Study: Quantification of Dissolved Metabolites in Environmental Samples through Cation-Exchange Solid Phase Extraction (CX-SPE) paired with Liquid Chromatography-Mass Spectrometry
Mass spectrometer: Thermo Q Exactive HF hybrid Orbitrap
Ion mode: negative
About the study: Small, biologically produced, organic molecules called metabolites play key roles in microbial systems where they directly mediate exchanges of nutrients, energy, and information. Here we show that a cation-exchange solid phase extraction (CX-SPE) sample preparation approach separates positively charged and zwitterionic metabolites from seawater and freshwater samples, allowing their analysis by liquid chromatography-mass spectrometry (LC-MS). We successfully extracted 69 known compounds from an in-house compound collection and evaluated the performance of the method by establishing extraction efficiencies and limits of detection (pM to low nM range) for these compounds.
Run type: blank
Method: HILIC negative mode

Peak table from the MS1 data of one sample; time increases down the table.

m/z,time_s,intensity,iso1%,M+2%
167.053,473,1.5e5,-,-
384.080,473,6.9e4,-,-
184.503,473,6.3e4,-,-
61.996,474,2.4e5,-,-
114.935,474,2.3e5,-,-
194.973,474,1.5e5,-,-
173.990,474,5.7e4,-,-
209.010,474,4.6e4,-,-
95.984,474,4.3e4,-,-
212.133,475,5.0e4,-,-
122.035,476,9.1e4,-,-
61.009,476,4.6e4,-,-
203.991,476,4.5e4,-,-
184.984,477,5.5e4,-,-
188.004,478,5.5e4,-,-
221.082,479,6.2e4,-,-
155.984,480,7.0e4,-,-
164.082,480,4.5e4,-,-
61.027,481,4.6e4,-,-
132.029,484,4.4e4,-,-
94.996,485,5.5e4,-,-
139.998,486,8.3e4,-,-
201.990,486,7.6e4,-,-
160.497,486,5.6e4,-,-
202.982,486,4.9e4,-,-
160.018,487,6.0e4,-,-
61.027,487,5.7e4,-,-
190.991,487,5.4e4,-,-
167.053,488,1.7e5,-,-
166.093,488,4.4e4,-,-
210.008,488,4.4e4,-,-
122.035,489,1.0e5,-,-
77.969,491,2.4e5,-,-
61.002,491,7.9e4,-,-
331.029,491,7.6e4,-,-
181.025,491,4.7e4,-,-
102.019,491,4.3e4,-,-
256.029,492,2.7e5,-,-
79.956,492,2.6e5,-,-
139.965,492,2.2e5,-,-
199.007,492,7.2e4,-,-
165.010,492,6.5e4,-,-
199.098,492,6.5e4,-,-
402.000,492,5.5e4,-,-
254.014,492,4.9e4,-,-
307.029,493,8.9e4,-,-
204.497,495,6.8e4,-,-
162.078,495,6.6e4,-,-
61.036,495,6.0e4,-,-
153.010,495,4.9e4,-,-
211.007,495,6.6e4,-,-
313.012,495,5.9e4,-,-
439.122,495,5.5e4,-,-
82.960,495,4.4e4,-,-
125.899,496,9.6e4,-,-
131.015,496,5.5e4,-,-
212.130,496,5.4e4,-,-
131.036,497,3.2e5,-,-
136.051,497,2.7e5,-,-
66.009,497,2.2e5,-,-
227.997,497,2.1e5,-,-
186.078,497,2.0e5,-,-
147.067,497,1.9e5,-,-
122.035,497,1.9e5,-,-
189.078,497,1.4e5,-,-
108.019,497,1.4e5,-,-
175.062,497,1.3e5,-,-
90.009,497,1.3e5,-,-
134.072,497,1.1e5,-,-
161.083,497,8.4e4,-,-
216.089,497,8.2e4,-,-
160.062,497,5.4e4,-,-
225.090,497,5.0e4,-,-
174.078,497,4.9e4,-,-
212.019,497,4.7e4,-,-
76.987,497,4.3e4,-,-
200.094,499,5.6e4,-,-
61.027,500,5.8e4,-,-
227.650,500,4.3e4,-,-
209.999,501,6.0e4,-,-
61.010,501,4.3e4,-,-
114.935,502,2.3e5,-,-
201.113,502,1.8e5,-,-
157.086,502,5.0e4,-,-
152.035,502,4.5e4,-,-
116.934,503,1.1e5,-,-
115.003,503,5.6e4,-,-
149.986,503,4.9e4,-,-
125.899,504,8.4e4,-,-
203.989,504,7.3e4,-,-
93.045,504,7.1e4,-,-
100.052,504,6.1e4,-,-
120.019,504,4.7e4,-,-
137.035,505,1.2e5,-,-
122.035,505,1.1e5,-,-
61.017,506,1.3e5,-,-
256.087,507,2.8e5,-,-
87.008,507,1.2e5,-,-
244.029,507,5.5e4,-,-
212.134,508,4.9e4,-,-
